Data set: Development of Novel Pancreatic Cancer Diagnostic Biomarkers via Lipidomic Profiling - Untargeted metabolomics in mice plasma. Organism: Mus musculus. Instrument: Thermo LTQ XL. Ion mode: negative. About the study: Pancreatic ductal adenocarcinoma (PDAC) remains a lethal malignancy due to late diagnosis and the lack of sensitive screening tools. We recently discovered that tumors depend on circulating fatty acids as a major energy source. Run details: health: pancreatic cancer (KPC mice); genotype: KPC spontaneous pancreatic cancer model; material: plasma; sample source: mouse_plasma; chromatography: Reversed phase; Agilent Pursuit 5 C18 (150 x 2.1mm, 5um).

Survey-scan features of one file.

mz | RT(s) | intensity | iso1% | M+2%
115.6 | 523 | 3.0e4 | - | -
316.9 | 523 | 2.3e4 | - | -
249.0 | 523 | 5.7e4 | - | -
181.0 | 523 | 4.3e4 | - | -
159.1 | 523 | 2.0e4 | - | -
115.6 | 524 | 3.1e4 | - | -
241.1 | 526 | 2.3e4 | - | -
113.0 | 530 | 2.5e5 | - | -
157.0 | 530 | 4.8e4 | - | -
187.1 | 530 | 3.2e4 | - | -
145.1 | 530 | 2.1e4 | - | -
199.0 | 534 | 3.0e4 | - | -
806.6 | 535 | 2.5e4 | - | -
173.0 | 537 | 3.2e5 | - | -
250.1 | 537 | 8.7e4 | - | -
111.0 | 537 | 6.7e4 | - | -
175.0 | 537 | 3.5e4 | - | -
160.9 | 537 | 3.0e4 | - | -
239.1 | 537 | 2.6e4 | - | -
159.0 | 537 | 2.1e4 | - | -
193.0 | 537 | 3.4e4 | - | -
219.0 | 537 | 2.5e4 | - | -
527.4 | 540 | 3.4e4 | - | -
103.0 | 540 | 2.9e4 | - | -
832.6 | 544 | 8.1e4 | 47 | -
855.7 | 551 | 3.0e4 | - | -
146.3 | 554 | 3.2e4 | - | -
187.1 | 560 | 3.3e4 | - | -
138.0 | 560 | 2.7e4 | - | -
201.1 | 561 | 3.2e4 | - | -
690.6 | 568 | 4.9e4 | - | -
327.3 | 569 | 3.2e4 | - | -
527.4 | 578 | 7.2e4 | - | -
828.6 | 578 | 6.3e4 | - | -
115.6 | 578 | 5.0e4 | - | -
854.7 | 580 | 9.8e4 | 47 | -
684.6 | 580 | 7.8e4 | 43 | -
115.6 | 580 | 6.3e4 | - | -
146.3 | 580 | 5.3e4 | - | -
710.6 | 581 | 4.3e4 | - | -
173.1 | 589 | 5.5e4 | - | -
299.3 | 589 | 4.2e4 | - | -
187.0 | 589 | 3.2e4 | - | -
243.2 | 589 | 4.1e4 | - | -
271.2 | 589 | 3.9e4 | - | -
313.3 | 589 | 3.9e4 | - | -
285.2 | 590 | 4.9e4 | - | -
115.6 | 590 | 4.7e4 | - | -
257.2 | 590 | 4.6e4 | - | -
187.1 | 590 | 4.4e4 | - | -
327.3 | 590 | 4.0e4 | - | -
146.3 | 590 | 3.9e4 | - | -
139.0 | 594 | 6.7e4 | - | -
157.0 | 594 | 6.0e4 | - | -
229.2 | 594 | 4.4e4 | - | -
571.5 | 594 | 1.9e5 | 37 | -
201.1 | 594 | 3.1e4 | - | -
181.0 | 598 | 1.1e5 | - | -
146.3 | 599 | 3.0e4 | - | -
113.0 | 601 | 4.6e5 | - | -
316.9 | 601 | 1.0e5 | - | -
238.9 | 602 | 3.4e4 | - | -
249.0 | 605 | 1.8e5 | - | -
155.0 | 606 | 6.5e4 | - | -
103.0 | 607 | 4.3e4 | - | -
115.6 | 613 | 2.9e4 | - | -
138.0 | 613 | 2.3e4 | - | -
201.1 | 614 | 2.6e4 | - | -
239.1 | 616 | 2.5e4 | - | -
857.7 | 622 | 9.2e4 | 49 | -
831.7 | 622 | 2.9e4 | - | -
77.4 | 622 | 2.1e4 | - | -
77.4 | 622 | 1.9e4 | - | -
698.6 | 626 | 6.8e4 | 40 | -
842.7 | 626 | 3.0e4 | - | -
171.0 | 626 | 2.2e4 | - | -
327.3 | 632 | 2.1e4 | - | -
115.6 | 634 | 3.2e4 | - | -
201.1 | 634 | 2.5e4 | - | -
187.1 | 636 | 2.9e4 | - | -
299.3 | 637 | 3.8e4 | - | -
257.2 | 637 | 3.7e4 | - | -
271.2 | 637 | 3.4e4 | - | -
313.3 | 637 | 3.0e4 | - | -
666.6 | 641 | 8.4e4 | 45 | -
213.0 | 644 | 3.2e4 | - | -
692.6 | 645 | 1.9e5 | 44 | -
682.6 | 645 | 5.6e4 | 44 | -
115.6 | 649 | 3.7e4 | - | -
243.2 | 652 | 3.7e4 | - | -
187.1 | 652 | 2.6e4 | - | -
313.3 | 661 | 2.7e4 | - | -
306.9 | 664 | 3.1e4 | - | -
327.3 | 665 | 2.9e4 | - | -
175.0 | 665 | 2.3e4 | - | -
213.0 | 680 | 2.2e4 | - | -
712.6 | 685 | 5.6e4 | - | -
201.1 | 690 | 2.8e4 | - | -
115.6 | 690 | 3.5e4 | - | -
146.3 | 690 | 3.2e4 | - | -
